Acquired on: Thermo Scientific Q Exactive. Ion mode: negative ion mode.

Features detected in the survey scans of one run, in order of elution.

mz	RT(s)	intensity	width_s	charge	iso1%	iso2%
479.338	151	9.4e4	3	-	-	-
132.045	151	9.3e4	18	-	-	-
239.129	151	8.0e4	3	-	-	-
585.511	151	7.9e4	9	-	-	-
432.341	151	7.3e4	3	-	-	-
250.003	151	6.5e4	5	-	-	-
248.093	151	6.3e4	3	-	-	-
136.016	151	6.1e4	6	-	-	-
104.458	151	5.6e4	6	-	-	-
142.996	151	4.1e4	4	-	-	-
179.035	152	2.8e5	5	-	-	-
498.274	152	2.6e5	3	-	-	-
457.226	152	2.3e5	9	-	-	-
792.574	152	2.1e5	2	-	-	-
211.134	152	1.9e5	5	-	-	-
257.239	152	1.8e5	4	-	-	-
436.245	152	1.7e5	3	-	-	-
421.334	152	1.6e5	4	-	-	-
539.252	152	1.5e5	6	-	-	-
208.935	152	1.5e5	5	-	-	-
84.009	152	1.4e5	2	-	-	-
422.303	152	1.2e5	5	-	-	-
156.991	152	1.2e5	55	-	-	-
468.247	152	1.1e5	4	-	-	-
181.009	152	9.6e4	7	-	-	-
775.631	152	9.2e4	3	-	-	-
221.155	152	9.2e4	8	-	-	-
215.015	152	9.1e4	5	-	-	-
374.477	152	9.1e4	5	-	-	-
515.204	152	9.1e4	3	-	-	-
225.062	152	7.9e4	4	-	-	-
339.327	152	4.7e4	5	-	-	-
95.952	152	4.4e4	4	-	-	-
501.416	153	2.7e5	6	1	33	-
299.259	153	2.1e5	5	-	-	-
715.610	153	2.0e5	6	-	-	-
218.896	153	1.6e5	4	-	-	-
275.046	153	1.2e5	3	-	-	-
431.337	153	2.9e5	7	-	-	-
722.600	153	1.7e5	6	-	-	-
180.827	153	1.6e5	3	-	-	-
293.179	153	1.4e5	19	-	-	-
412.219	153	1.4e5	5	-	-	-
415.307	153	1.3e5	6	-	-	-
311.223	153	1.1e5	4	-	-	-
80.965	153	5.8e4	6	-	-	-
112.972	153	5.0e4	7	-	-	-
517.202	153	4.0e4	3	-	-	-
454.171	154	4.3e5	6	1	35	96
182.825	154	3.3e5	6	-	-	-
467.244	154	3.0e5	6	-	-	-
240.059	154	2.8e5	6	-	-	-
405.313	154	2.4e5	6	-	-	-
224.028	154	2.3e5	4	-	-	-
747.599	154	2.2e5	2	-	-	-
148.953	154	1.6e5	40	-	-	-
791.552	154	1.6e5	3	-	-	-
524.270	154	1.3e5	5	-	-	-
764.544	154	1.1e5	4	-	-	-
164.986	154	3.9e4	8	-	-	-
401.291	154	3.8e5	8	1	37	-
410.222	154	3.8e5	7	-	-	-
372.275	154	2.5e5	8	-	-	-
421.309	154	1.8e5	6	-	-	-
489.171	154	1.4e5	11	-	-	-
266.078	154	1.1e5	7	-	-	-
209.155	154	5.7e4	5	-	-	-
362.191	154	5.3e4	4	-	-	-
210.932	154	4.3e4	8	-	-	-
165.894	155	4.0e5	6	-	-	-
373.261	155	3.3e5	7	-	-	-
100.737	155	3.2e5	8	-	-	-
659.547	155	3.1e5	6	-	-	-
470.243	155	2.9e5	11	-	-	-
400.306	155	2.3e5	8	-	-	-
269.249	155	2.2e5	9	-	-	-
376.252	155	2.2e5	7	-	-	-
271.228	155	1.9e5	7	-	-	-
97.450	155	1.5e5	6	-	-	-
496.239	155	1.4e5	6	-	-	-
184.823	155	1.3e5	6	-	-	-
689.069	155	7.0e4	3	-	-	-
299.027	155	5.7e4	7	-	-	-
719.569	155	5.1e4	5	-	-	-
687.578	155	3.8e5	6	1	59	-
421.227	155	2.2e5	15	-	-	-
96.960	155	1.6e5	6	-	-	-
158.127	155	1.6e5	4	-	-	-
716.613	155	1.1e5	8	-	-	-
100.869	155	1.1e5	6	-	-	-
87.003	155	4.6e4	43	-	-	-
144.975	155	3.8e4	5	-	-	-
429.195	156	4.3e5	8	-	-	-
666.536	156	3.5e5	6	-	-	-
225.025	156	1.6e5	4	-	-	-
361.065	156	1.5e5	6	-	-	-
487.400	156	1.3e5	9	-	-	-
373.279	156	1.1e5	4	-	-	-
94.083	156	5.8e4	6	-	-	-
237.150	156	5.2e4	11	-	-	-
